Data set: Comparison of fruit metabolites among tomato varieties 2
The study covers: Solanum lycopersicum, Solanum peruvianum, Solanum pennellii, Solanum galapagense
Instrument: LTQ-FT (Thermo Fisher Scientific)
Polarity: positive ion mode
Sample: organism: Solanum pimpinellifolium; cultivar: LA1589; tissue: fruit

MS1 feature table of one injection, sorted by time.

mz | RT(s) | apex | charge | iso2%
1101.662 | 2802 | 1.0e4 | - | -
811.403 | 2802 | 9.7e3 | - | -
235.175 | 2802 | 8.1e3 | - | -
247.118 | 2803 | 1.9e4 | - | -
236.184 | 2805 | 8.5e4 | - | -
1432.030 | 2805 | 1.1e4 | - | -
247.118 | 2808 | 4.6e4 | - | -
715.389 | 2808 | 2.1e4 | - | -
1408.924 | 2808 | 1.6e4 | - | -
718.516 | 2808 | 1.4e4 | - | -
407.207 | 2808 | 1.3e4 | - | -
710.419 | 2808 | 9.8e3 | - | -
380.040 | 2808 | 8.7e3 | - | -
716.468 | 2808 | 8.0e3 | - | -
710.435 | 2810 | 6.3e4 | 1 | -
308.001 | 2810 | 2.4e4 | - | -
846.553 | 2810 | 1.5e4 | - | -
470.358 | 2810 | 1.1e4 | - | -
249.206 | 2812 | 1.2e4 | - | -
1103.709 | 2814 | 1.1e4 | - | -
540.939 | 2815 | 1.1e4 | - | -
1140.620 | 2817 | 7.6e3 | - | -
309.998 | 2819 | 2.6e4 | - | -
403.234 | 2820 | 1.9e4 | - | -
541.277 | 2822 | 1.4e4 | - | -
858.562 | 2824 | 3.0e4 | - | -
249.207 | 2824 | 1.1e4 | - | -
818.416 | 2824 | 9.9e3 | 2 | -
726.362 | 2825 | 1.4e4 | - | -
718.532 | 2829 | 6.4e4 | - | -
381.036 | 2829 | 2.8e4 | - | -
610.298 | 2829 | 1.0e4 | - | -
1101.664 | 2829 | 8.6e3 | - | -
810.885 | 2829 | 7.0e3 | - | -
482.326 | 2830 | 4.5e4 | - | -
382.030 | 2830 | 1.7e4 | - | -
609.240 | 2830 | 1.0e4 | - | -
376.023 | 2830 | 6.9e3 | - | -
716.508 | 2832 | 8.4e4 | 1 | -
309.998 | 2832 | 2.1e4 | - | -
482.318 | 2832 | 9.3e3 | - | -
377.042 | 2834 | 8.6e4 | - | -
609.313 | 2836 | 6.2e3 | - | -
379.040 | 2839 | 7.2e4 | - | -
236.178 | 2839 | 6.6e3 | - | -
381.036 | 2841 | 2.2e4 | - | -
862.550 | 2842 | 3.3e4 | 1 | -
717.542 | 2842 | 1.6e4 | - | -
717.554 | 2842 | 7.7e3 | - | -
818.415 | 2844 | 1.0e4 | - | -
770.499 | 2846 | 1.3e4 | - | -
811.402 | 2846 | 8.0e3 | - | -
810.881 | 2846 | 7.7e3 | - | -
716.550 | 2849 | 1.7e4 | - | -
540.604 | 2849 | 1.3e4 | - | -
541.618 | 2849 | 1.0e4 | - | -
398.253 | 2849 | 9.5e3 | - | -
380.041 | 2849 | 9.4e3 | - | -
610.299 | 2849 | 9.2e3 | - | -
249.206 | 2851 | 1.3e4 | - | -
785.592 | 2851 | 1.0e4 | - | -
810.605 | 2851 | 9.5e3 | 3 | -
327.272 | 2851 | 7.7e3 | - | -
716.538 | 2852 | 4.2e4 | - | -
309.998 | 2854 | 2.4e4 | - | -
1103.706 | 2854 | 9.8e3 | - | -
611.277 | 2854 | 7.8e3 | - | -
617.422 | 2856 | 1.3e4 | - | -
810.436 | 2856 | 6.2e3 | - | -
540.622 | 2859 | 8.6e3 | - | -
553.598 | 2861 | 7.6e3 | - | -
377.046 | 2861 | 6.9e3 | - | -
1142.663 | 2862 | 7.7e3 | - | -
380.043 | 2866 | 9.4e3 | - | -
479.411 | 2867 | 7.1e4 | 1 | -
501.393 | 2867 | 4.0e4 | 1 | -
496.437 | 2867 | 3.8e4 | 1 | -
381.036 | 2867 | 2.6e4 | - | -
517.367 | 2867 | 1.9e4 | - | -
510.453 | 2867 | 1.2e4 | - | -
376.050 | 2867 | 6.6e3 | - | -
479.403 | 2869 | 1.1e4 | - | -
758.554 | 2869 | 9.4e3 | - | -
609.311 | 2869 | 7.3e3 | - | -
607.250 | 2869 | 6.5e3 | - | -
382.030 | 2871 | 1.7e4 | - | -
615.406 | 2871 | 1.1e4 | - | -
663.456 | 2871 | 8.8e3 | - | -
1101.663 | 2874 | 8.0e3 | - | -
469.347 | 2874 | 7.2e3 | - | -
236.178 | 2874 | 6.5e3 | - | -
810.938 | 2874 | 5.6e3 | - | -
378.039 | 2876 | 4.3e4 | - | -
382.030 | 2876 | 1.6e4 | - | -
610.216 | 2876 | 5.4e3 | - | -
860.579 | 2878 | 2.2e4 | - | -
599.412 | 2878 | 1.3e4 | - | -
811.402 | 2878 | 1.1e4 | - | -
570.459 | 2878 | 8.7e3 | - | -
308.001 | 2879 | 2.4e4 | - | -
609.241 | 2879 | 6.7e3 | - | -
336.327 | 2883 | 3.3e4 | - | -
311.995 | 2886 | 8.4e3 | - | -
239.212 | 2886 | 6.8e3 | - | -
235.185 | 2886 | 6.0e3 | - | -
376.022 | 2886 | 5.3e3 | - | -
381.036 | 2891 | 2.7e4 | - | -
266.233 | 2891 | 1.5e4 | - | -
756.558 | 2891 | 1.5e4 | - | -
785.594 | 2891 | 1.1e4 | - | -
540.604 | 2891 | 1.1e4 | - | -
379.044 | 2891 | 9.7e3 | - | -
786.497 | 2893 | 2.1e4 | - | -
1101.662 | 2893 | 6.0e3 | - | -
840.550 | 2896 | 1.5e4 | - | -
823.525 | 2898 | 1.3e4 | - | -
380.042 | 2898 | 7.5e3 | - | -
1125.654 | 2898 | 5.1e3 | - | -
468.390 | 2900 | 9.9e3 | - | -
697.483 | 2901 | 1.4e4 | - | -
610.297 | 2901 | 1.1e4 | - | -
609.241 | 2901 | 7.9e3 | - | -
236.184 | 2903 | 8.9e4 | - | -
553.264 | 2903 | 1.5e4 | - | -
688.478 | 2903 | 8.3e3 | - | -
810.603 | 2903 | 7.0e3 | - | -
239.212 | 2905 | 6.4e3 | - | -
378.020 | 2907 | 7.0e3 | - | -
611.278 | 2908 | 7.0e3 | - | -
376.023 | 2908 | 5.6e3 | - | -
663.455 | 2912 | 9.7e3 | - | -
897.631 | 2915 | 1.4e4 | - | -
539.623 | 2915 | 1.1e4 | - | -
758.555 | 2915 | 9.3e3 | - | -
810.436 | 2915 | 8.3e3 | - | -
610.299 | 2915 | 8.3e3 | - | -
236.184 | 2917 | 9.3e4 | - | -
266.233 | 2917 | 2.2e4 | - | -
1271.735 | 2917 | 2.1e4 | 1 | -
308.001 | 2917 | 2.0e4 | - | -
540.604 | 2917 | 1.7e4 | - | -
1139.616 | 2917 | 1.1e4 | - | -
770.499 | 2917 | 8.2e3 | - | -
1101.664 | 2917 | 8.0e3 | - | -
469.348 | 2919 | 8.9e3 | - | -
377.042 | 2920 | 8.8e4 | - | -
378.020 | 2920 | 6.1e3 | - | -
609.311 | 2922 | 8.4e3 | - | -
235.175 | 2924 | 6.0e3 | - | -
688.494 | 2925 | 3.9e4 | - | -
381.036 | 2925 | 2.5e4 | - | -
311.995 | 2925 | 8.0e3 | - | -
427.394 | 2927 | 8.3e3 | - | -
540.957 | 2927 | 7.3e3 | - | -
1118.687 | 2927 | 6.9e3 | - | -
717.512 | 2929 | 1.7e4 | - | -
376.023 | 2929 | 6.5e3 | - | -
1102.664 | 2931 | 6.3e3 | - | -
309.998 | 2932 | 2.6e4 | - | -
540.940 | 2934 | 1.1e4 | - | -
379.039 | 2936 | 8.4e4 | - | -
828.586 | 2936 | 1.2e4 | - | -
689.497 | 2939 | 1.7e4 | - | -
609.240 | 2941 | 6.2e3 | - | -
308.001 | 2943 | 2.2e4 | - | -
818.416 | 2943 | 1.4e4 | - | -
726.362 | 2943 | 8.0e3 | - | -
818.917 | 2948 | 1.0e4 | - | -
663.456 | 2948 | 7.5e3 | - | -
236.178 | 2948 | 6.6e3 | - | -
309.998 | 2949 | 2.4e4 | - | -
738.492 | 2949 | 2.4e4 | - | -
1126.691 | 2949 | 1.0e4 | - | -
810.886 | 2949 | 9.5e3 | - | -
898.635 | 2949 | 8.4e3 | - | -
611.275 | 2949 | 7.3e3 | - | -
738.480 | 2951 | 1.2e4 | - | -
1254.539 | 2951 | 9.7e3 | - | -
688.479 | 2953 | 6.6e3 | - | -
794.553 | 2956 | 1.3e4 | - | -
311.995 | 2956 | 1.1e4 | - | -
1102.667 | 2956 | 5.9e3 | - | -
377.042 | 2958 | 8.9e4 | - | -
740.516 | 2958 | 1.9e4 | - | -
610.264 | 2958 | 1.5e4 | - | -
810.437 | 2958 | 1.1e4 | - | -
1123.719 | 2958 | 8.6e3 | - | -
380.042 | 2960 | 8.2e3 | - | -
540.623 | 2960 | 7.1e3 | - | -
863.498 | 2962 | 1.4e4 | - | -
1272.740 | 2962 | 1.2e4 | - | -
469.348 | 2962 | 8.2e3 | - | -
842.567 | 2963 | 4.5e4 | 1 | -
807.530 | 2963 | 2.5e4 | - | -
847.521 | 2963 | 1.2e4 | - | -
610.304 | 2963 | 6.4e3 | - | -
381.036 | 2965 | 2.2e4 | - | -
738.525 | 2967 | 1.1e4 | - | -
540.940 | 2968 | 1.4e4 | - | -
739.496 | 2968 | 8.6e3 | - | -
739.483 | 2968 | 7.9e3 | - | -
793.549 | 2970 | 1.9e4 | - | -
810.577 | 2970 | 1.2e4 | - | -
235.176 | 2970 | 9.0e3 | - | -
266.233 | 2972 | 1.4e4 | - | -
611.277 | 2972 | 7.4e3 | - | -
336.326 | 2977 | 1.3e4 | - | -
614.486 | 2979 | 1.6e4 | - | -
609.311 | 2979 | 6.0e3 | - | -
236.184 | 2981 | 9.3e4 | - | -
379.039 | 2983 | 8.9e4 | - | -
818.916 | 2983 | 1.3e4 | - | -
1254.541 | 2983 | 1.0e4 | - | -
378.019 | 2983 | 6.1e3 | - | -
610.216 | 2983 | 5.4e3 | - | -
381.036 | 2984 | 2.7e4 | - | -
336.327 | 2984 | 2.0e4 | - | -
382.030 | 2984 | 1.7e4 | - | -
438.380 | 2984 | 1.4e4 | - | -
1126.692 | 2984 | 8.7e3 | - | -
376.023 | 2984 | 6.1e3 | - | -
1495.779 | 2986 | 1.4e4 | - | -
1102.665 | 2986 | 5.5e3 | - | -
1125.646 | 2988 | 7.0e3 | - | -
570.459 | 2990 | 1.9e4 | - | -
541.617 | 2995 | 1.4e4 | - | -
394.353 | 2995 | 1.2e4 | - | -
811.559 | 2995 | 7.0e3 | - | -
308.001 | 2999 | 2.9e4 | - | -
381.036 | 2999 | 2.5e4 | - | -
791.532 | 2999 | 1.7e4 | - | -
266.233 | 3000 | 1.9e4 | - | -
826.570 | 3000 | 1.0e4 | - | -
811.402 | 3002 | 1.0e4 | - | -
391.285 | 3004 | 3.5e4 | - | -
526.432 | 3006 | 2.0e4 | - | -
249.206 | 3006 | 1.4e4 | - | -
470.358 | 3006 | 1.1e4 | - | -
380.041 | 3008 | 9.6e3 | - | -
143.060 | 3010 | 9.5e3 | - | -
810.937 | 3010 | 8.6e3 | - | -
378.020 | 3010 | 7.1e3 | - | -
381.036 | 3012 | 3.0e4 | - | -
541.274 | 3012 | 1.1e4 | - | -
236.173 | 3012 | 4.2e3 | - | -
309.998 | 3014 | 2.5e4 | - | -
468.421 | 3014 | 2.0e4 | - | -
999.563 | 3014 | 1.3e4 | 1 | -
545.945 | 3014 | 1.0e4 | - | -
1118.687 | 3014 | 8.8e3 | - | -
610.304 | 3016 | 6.7e3 | - | -
379.040 | 3018 | 8.0e4 | - | -
391.285 | 3018 | 4.0e4 | 1 | -
376.023 | 3018 | 6.3e3 | - | -
482.406 | 3020 | 1.5e4 | - | -
732.554 | 3020 | 7.4e3 | - | -
716.539 | 3020 | 5.9e3 | - | -
540.604 | 3022 | 1.7e4 | - | -
1101.663 | 3022 | 1.1e4 | - | -
269.812 | 3022 | 9.5e3 | - | -
1120.730 | 3022 | 9.2e3 | - | -
1119.689 | 3022 | 7.2e3 | - | -
235.175 | 3025 | 1.0e4 | - | -
758.553 | 3025 | 9.0e3 | - | -
415.199 | 3025 | 7.4e3 | - | -
382.030 | 3028 | 1.5e4 | - | -
810.384 | 3028 | 1.3e4 | - | -
539.619 | 3028 | 1.3e4 | - | -
249.206 | 3030 | 1.4e4 | - | -
541.617 | 3030 | 1.1e4 | - | -
308.001 | 3031 | 2.7e4 | - | -
461.400 | 3033 | 3.1e4 | 1 | -
429.373 | 3033 | 1.4e4 | - | -
766.528 | 3033 | 1.3e4 | - | -
492.442 | 3035 | 1.4e4 | - | -
1123.718 | 3035 | 1.2e4 | - | -
427.394 | 3035 | 1.2e4 | - | -
1132.744 | 3035 | 9.7e3 | - | -
478.426 | 3037 | 3.4e4 | - | -
478.419 | 3037 | 6.7e3 | - | -
376.050 | 3037 | 5.9e3 | - | -
443.389 | 3039 | 2.2e4 | - | -
469.348 | 3039 | 9.8e3 | - | -
759.556 | 3039 | 6.8e3 | - | -
381.036 | 3041 | 2.6e4 | - | -
764.510 | 3041 | 1.6e4 | - | -
539.629 | 3041 | 1.2e4 | - | -
235.176 | 3041 | 8.5e3 | - | -
308.001 | 3043 | 2.6e4 | - | -
611.277 | 3043 | 7.1e3 | - | -
810.883 | 3045 | 9.0e3 | - | -
609.241 | 3047 | 8.0e3 | - | -
382.030 | 3049 | 2.1e4 | - | -
429.373 | 3049 | 1.7e4 | - | -
1103.704 | 3049 | 1.3e4 | - | -
818.414 | 3049 | 1.2e4 | - | -
1140.619 | 3049 | 1.0e4 | - | -
377.046 | 3049 | 8.0e3 | - | -
1253.534 | 3051 | 1.7e4 | 1 | -
553.262 | 3051 | 1.1e4 | - | -
309.998 | 3053 | 2.7e4 | - | -
380.041 | 3053 | 7.2e3 | - | -
609.310 | 3053 | 6.9e3 | - | -
810.900 | 3055 | 2.1e4 | - | -
540.604 | 3055 | 1.7e4 | - | -
541.282 | 3057 | 2.9e4 | - | -
1123.718 | 3057 | 1.0e4 | - | -
376.023 | 3057 | 5.8e3 | - | -
1495.788 | 3059 | 9.8e3 | - | -
235.183 | 3061 | 4.8e4 | - | -
309.998 | 3065 | 2.3e4 | - | -
379.043 | 3065 | 1.1e4 | - | -
766.527 | 3065 | 9.4e3 | - | -
381.036 | 3067 | 2.2e4 | - | -
785.591 | 3067 | 1.7e4 | - | -
553.597 | 3067 | 1.2e4 | - | -
810.937 | 3067 | 9.4e3 | - | -
1118.688 | 3067 | 5.2e3 | - | -
824.554 | 3069 | 1.6e4 | - | -
352.321 | 3069 | 1.6e4 | - | -
807.527 | 3069 | 1.4e4 | - | -
539.613 | 3069 | 1.2e4 | - | -
1120.735 | 3069 | 8.5e3 | - | -
716.508 | 3069 | 6.9e3 | - | -
380.043 | 3070 | 9.0e3 | - | -
759.557 | 3070 | 8.0e3 | - | -
249.206 | 3072 | 1.3e4 | - | -
311.995 | 3074 | 9.2e3 | - | -
381.036 | 3078 | 2.2e4 | - | -
818.917 | 3078 | 9.4e3 | - | -
269.808 | 3078 | 7.9e3 | - | -
308.001 | 3080 | 2.6e4 | - | -
844.536 | 3080 | 1.7e4 | - | -
541.616 | 3080 | 1.1e4 | - | -
540.621 | 3080 | 9.9e3 | - | -
671.467 | 3080 | 7.6e3 | - | -
784.587 | 3082 | 4.0e4 | - | -
382.030 | 3082 | 1.7e4 | - | -
697.483 | 3082 | 1.6e4 | - | -
470.358 | 3082 | 1.0e4 | - | -
378.020 | 3082 | 6.2e3 | - | -
381.036 | 3084 | 2.2e4 | - | -
1103.706 | 3086 | 1.5e4 | - | -
812.419 | 3086 | 1.2e4 | - | -
609.313 | 3088 | 5.2e3 | - | -
811.402 | 3090 | 1.1e4 | - | -
810.383 | 3090 | 8.8e3 | 1 | -
545.945 | 3092 | 1.1e4 | - | -
376.051 | 3092 | 6.2e3 | - | -
608.269 | 3094 | 6.5e3 | - | -
235.179 | 3096 | 7.6e4 | - | -
489.279 | 3096 | 1.0e4 | - | -
540.957 | 3096 | 5.9e3 | - | -
381.036 | 3098 | 2.5e4 | - | -
377.042 | 3100 | 7.9e4 | - | -
541.282 | 3100 | 2.7e4 | - | -
266.233 | 3101 | 1.5e4 | - | -
309.998 | 3103 | 2.7e4 | - | -
1118.688 | 3103 | 7.3e3 | - | -
379.043 | 3103 | 6.6e3 | - | -
1139.555 | 3103 | 6.1e3 | - | -
758.554 | 3107 | 1.6e4 | - | -
939.580 | 3107 | 9.0e3 | 1 | -
378.020 | 3107 | 7.9e3 | - | -
541.266 | 3107 | 4.4e3 | - | -
758.588 | 3109 | 6.7e3 | - | -
609.241 | 3109 | 5.7e3 | - | -
377.042 | 3111 | 8.7e4 | - | -
489.272 | 3111 | 6.1e3 | - | -
489.782 | 3113 | 1.6e4 | - | -
1280.220 | 3113 | 1.5e4 | - | -
958.579 | 3113 | 1.5e4 | 1 | -
778.540 | 3113 | 1.2e4 | - | -
380.042 | 3113 | 9.5e3 | - | -
235.175 | 3113 | 6.5e3 | - | -
615.519 | 3113 | 4.5e3 | - | -
939.608 | 3115 | 6.9e4 | 1 | -
957.636 | 3115 | 4.7e4 | - | -
616.491 | 3115 | 1.3e4 | - | -
382.030 | 3117 | 1.9e4 | - | -
615.510 | 3117 | 1.2e4 | - | -
1133.747 | 3117 | 7.8e3 | - | -
489.280 | 3119 | 3.4e4 | - | -
959.081 | 3119 | 2.4e4 | - | -
540.604 | 3119 | 1.0e4 | - | -
777.536 | 3121 | 1.6e4 | - | -
1280.722 | 3121 | 1.4e4 | - | -
541.617 | 3121 | 6.2e3 | - | -
956.633 | 3123 | 9.2e4 | - | -
615.487 | 3123 | 2.8e4 | 1 | -
656.527 | 3123 | 1.3e4 | - | -
941.614 | 3123 | 1.0e4 | - | -
609.310 | 3123 | 8.2e3 | - | -
376.023 | 3123 | 8.0e3 | - | -
759.543 | 3123 | 6.6e3 | - | -
939.547 | 3123 | 5.1e3 | - | -
308.001 | 3127 | 2.8e4 | - | -
1120.732 | 3129 | 1.4e4 | - | -
956.605 | 3129 | 1.3e4 | 1 | -
764.509 | 3129 | 1.0e4 | - | -
